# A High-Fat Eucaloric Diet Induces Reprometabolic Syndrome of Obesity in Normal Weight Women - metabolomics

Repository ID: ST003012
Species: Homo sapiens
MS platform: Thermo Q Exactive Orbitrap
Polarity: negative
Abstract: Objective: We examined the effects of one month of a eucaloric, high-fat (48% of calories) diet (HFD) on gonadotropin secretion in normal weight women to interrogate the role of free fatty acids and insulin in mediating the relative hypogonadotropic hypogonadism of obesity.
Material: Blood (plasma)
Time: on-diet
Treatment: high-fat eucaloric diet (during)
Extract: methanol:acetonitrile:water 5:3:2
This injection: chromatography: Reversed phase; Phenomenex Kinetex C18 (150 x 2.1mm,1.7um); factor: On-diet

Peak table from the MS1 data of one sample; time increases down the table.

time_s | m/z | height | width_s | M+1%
39 | 261.979 | 5.5e4 | 2 | -
39 | 120.019 | 4.1e4 | 3 | -
39 | 253.057 | 4.1e4 | 2 | -
39 | 443.592 | 4.0e4 | 1 | -
39 | 186.038 | 3.7e4 | 2 | -
39 | 81.033 | 2.6e4 | 1 | -
39 | 188.986 | 2.1e5 | 2 | -
39 | 151.060 | 1.1e5 | 2 | -
39 | 217.048 | 5.2e4 | 2 | -
39 | 488.035 | 4.7e4 | 5 | -
39 | 341.109 | 3.7e4 | 2 | -
39 | 139.000 | 3.2e4 | 4 | -
39 | 156.040 | 2.5e4 | 3 | -
39 | 301.985 | 2.3e4 | 4 | -
40 | 206.103 | 3.7e5 | 2 | 11
40 | 367.106 | 3.1e5 | 2 | -
40 | 306.167 | 1.3e5 | 2 | -
40 | 340.162 | 1.2e5 | 2 | -
40 | 152.046 | 5.9e4 | 2 | -
40 | 261.059 | 5.2e4 | 4 | -
40 | 232.119 | 5.1e4 | 2 | -
40 | 162.076 | 4.4e4 | 3 | -
40 | 242.052 | 3.1e4 | 2 | -
40 | 139.014 | 2.3e4 | 4 | -
40 | 199.037 | 1.5e5 | 1 | -
40 | 222.098 | 1.0e5 | 1 | -
40 | 196.074 | 1.0e5 | 2 | -
40 | 142.050 | 7.9e4 | 2 | -
40 | 128.045 | 2.6e4 | 3 | -
40 | 151.025 | 3.0e5 | 1 | -
40 | 173.990 | 1.7e5 | 1 | -
40 | 417.060 | 6.9e4 | 2 | -
40 | 155.070 | 4.8e4 | 2 | -
40 | 91.054 | 4.7e4 | 2 | -
40 | 153.029 | 4.4e4 | 5 | -
41 | 279.039 | 2.4e5 | 2 | -
41 | 157.086 | 1.4e5 | 2 | -
41 | 159.102 | 1.3e5 | 1 | -
41 | 143.070 | 1.2e5 | 3 | -
41 | 160.892 | 1.2e5 | 52 | -
